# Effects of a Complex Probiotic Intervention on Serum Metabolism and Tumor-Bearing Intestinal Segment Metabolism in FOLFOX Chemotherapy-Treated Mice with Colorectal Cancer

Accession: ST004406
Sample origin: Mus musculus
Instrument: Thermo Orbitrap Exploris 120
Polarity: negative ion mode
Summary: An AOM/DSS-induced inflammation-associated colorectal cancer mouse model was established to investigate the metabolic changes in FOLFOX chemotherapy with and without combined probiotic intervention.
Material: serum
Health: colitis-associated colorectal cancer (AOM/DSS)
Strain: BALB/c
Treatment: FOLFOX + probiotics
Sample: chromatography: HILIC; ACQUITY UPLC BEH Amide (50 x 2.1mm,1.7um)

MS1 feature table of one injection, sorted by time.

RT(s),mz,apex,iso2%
163,230.102,5.9e4,-
163,156.066,4.5e4,-
163,400.179,4.4e4,-
163,349.099,3.7e4,-
163,435.251,3.7e4,-
163,255.046,3.7e4,-
163,299.072,9.9e5,-
163,330.137,2.8e5,-
163,175.060,1.1e5,-
163,231.098,7.0e4,-
163,370.078,6.9e4,-
163,330.030,6.2e4,-
163,313.055,5.8e4,-
163,171.040,5.0e4,-
163,148.970,3.5e4,-
163,291.050,3.4e4,-
163,235.952,3.1e4,-
164,209.948,4.4e5,12
164,105.037,2.4e5,-
164,225.926,5.5e4,-
164,321.154,5.2e4,-
164,241.143,4.0e4,-
164,239.128,3.8e4,-
164,356.170,3.2e4,-
165,116.035,2.2e6,-
165,160.061,1.1e6,-
165,139.025,4.1e5,-
165,267.008,4.1e5,-
165,165.005,3.0e5,-
165,521.237,2.9e5,-
165,74.024,2.1e5,-
165,387.051,1.8e5,-
165,403.026,1.1e5,-
165,134.894,9.1e4,-
165,488.003,8.9e4,-
165,472.029,7.7e4,-
165,183.028,7.4e4,-
165,525.269,7.0e4,-
165,282.982,6.6e4,-
165,96.020,6.5e4,-
165,419.115,5.3e4,-
165,274.023,5.0e4,-
165,445.131,5.0e4,-
165,306.093,4.4e4,-
165,259.012,2.1e5,-
165,295.154,2.1e5,-
165,227.128,1.3e5,-
165,235.081,1.3e5,-
165,151.006,1.2e5,-
165,281.239,8.9e4,-
165,461.126,7.9e4,-
165,340.020,7.4e4,-
165,285.044,5.0e4,-
165,349.050,4.9e4,-
165,204.013,3.1e4,-
165,342.994,2.9e4,-
166,179.020,8.3e5,-
166,181.071,7.0e5,-
166,244.066,4.6e5,-
166,144.066,4.0e5,-
166,229.118,3.6e5,-
166,414.234,2.7e5,-
166,217.047,2.2e5,-
166,371.135,7.5e4,-
166,335.133,5.5e4,-
166,102.019,3.7e4,-
166,182.988,3.3e4,-
167,328.121,4.8e5,-
167,127.026,8.0e4,-
167,174.992,7.3e4,-
167,374.162,4.0e4,-
167,190.021,2.9e4,-
167,130.050,1.0e6,-
167,369.120,2.5e5,-
167,232.118,1.4e5,-
167,541.264,1.3e5,-
167,234.975,1.1e5,-
167,661.274,1.0e5,-
167,284.061,8.7e4,-
167,219.047,6.6e4,-
167,310.150,6.0e4,-
167,156.052,3.7e4,-
167,116.928,3.3e4,-
167,344.134,3.1e4,-
168,215.032,1.8e6,31
168,144.030,7.6e5,-
168,229.144,1.1e5,-
168,299.005,9.1e4,-
168,368.123,6.3e4,-
168,269.087,3.7e4,-
168,223.019,3.5e4,-
168,267.082,3.1e4,-
169,229.007,1.8e5,-
169,129.030,9.2e4,-
169,381.007,4.5e4,-
169,443.114,3.7e4,-
169,554.256,3.0e4,-
170,302.071,2.1e5,-
170,316.060,1.5e5,-
170,346.106,1.5e5,-
170,283.028,7.3e4,-
170,425.123,5.2e4,-
170,315.067,4.6e4,-
170,374.991,4.4e4,-
170,402.087,3.0e4,-
170,148.043,1.5e6,-
170,201.025,8.8e5,15
170,211.000,8.3e5,-
170,105.037,2.2e5,-
170,235.118,1.4e5,-
170,235.972,1.4e5,-
170,179.107,9.4e4,-
170,223.096,7.5e4,-
170,157.025,6.5e4,-
170,150.039,6.1e4,-
170,236.970,4.9e4,-
171,101.024,8.0e5,-
171,243.097,5.4e5,-
171,79.957,4.7e5,-
171,387.106,3.2e5,-
171,277.072,3.1e5,-
171,307.082,9.3e4,-
171,145.033,7.7e4,-
171,339.055,5.5e4,-
171,229.082,4.8e4,-
172,126.019,1.2e6,-
172,423.129,6.8e5,-
172,215.103,4.9e5,-
172,415.144,3.0e5,-
172,333.098,2.1e5,-
172,365.112,2.1e5,-
172,422.133,1.9e5,-
172,225.087,1.8e5,-
172,137.035,1.4e5,-
172,956.575,1.1e5,-
172,1135.110,1.1e5,-
172,1144.097,1.0e5,-
172,885.083,1.0e5,-
172,955.576,9.2e4,-
172,1081.588,9.1e4,-
172,1143.095,8.6e4,-
172,155.045,8.0e4,-
172,1074.103,7.3e4,-
172,1135.612,7.0e4,-
172,180.999,6.5e4,-
172,469.099,5.5e4,-
172,1198.118,4.7e4,-
172,100.040,3.9e4,-
172,525.269,3.8e4,-
172,199.133,3.3e4,-
172,125.006,1.3e6,-
172,1061.612,1.0e6,-
172,360.095,9.5e5,-
172,811.584,7.6e5,23
172,471.170,6.6e5,-
172,874.592,6.5e5,24
172,298.076,5.7e5,-
172,1000.604,4.2e5,-
172,335.006,4.2e5,-
172,1187.127,4.0e5,-
172,206.009,3.0e5,-
172,217.071,2.5e5,-
172,73.029,2.0e5,-
172,479.156,1.8e5,-
172,514.175,1.3e5,-
172,106.980,9.1e4,-
172,427.107,8.0e4,-
172,1073.107,7.2e4,-
172,331.011,7.0e4,-
172,207.043,6.5e4,-
172,329.247,6.4e4,-
172,1082.088,4.8e4,-
172,319.226,4.0e4,-
172,88.004,3.8e4,-
172,296.230,3.6e4,-
173,1124.118,2.0e6,49
173,936.598,1.2e6,-
173,374.035,8.9e5,-
173,1186.626,8.3e5,49
173,253.107,6.2e5,-
173,125.004,5.8e5,-
173,1124.620,5.8e5,44
173,999.606,4.1e5,-
173,812.086,3.4e5,-
173,346.988,2.8e5,-
173,82.029,2.4e5,-
173,83.231,2.0e5,-
173,97.122,1.7e5,-
173,628.056,1.6e5,-
173,266.017,1.3e5,-
173,81.953,1.3e5,-
173,199.071,1.3e5,-
173,134.894,1.3e5,-
173,133.014,7.9e4,-
173,91.028,6.5e4,-
173,86.024,6.0e4,-
173,288.973,5.9e4,-
173,1144.597,5.4e4,-
173,1018.585,5.1e4,-
173,165.040,3.9e4,-
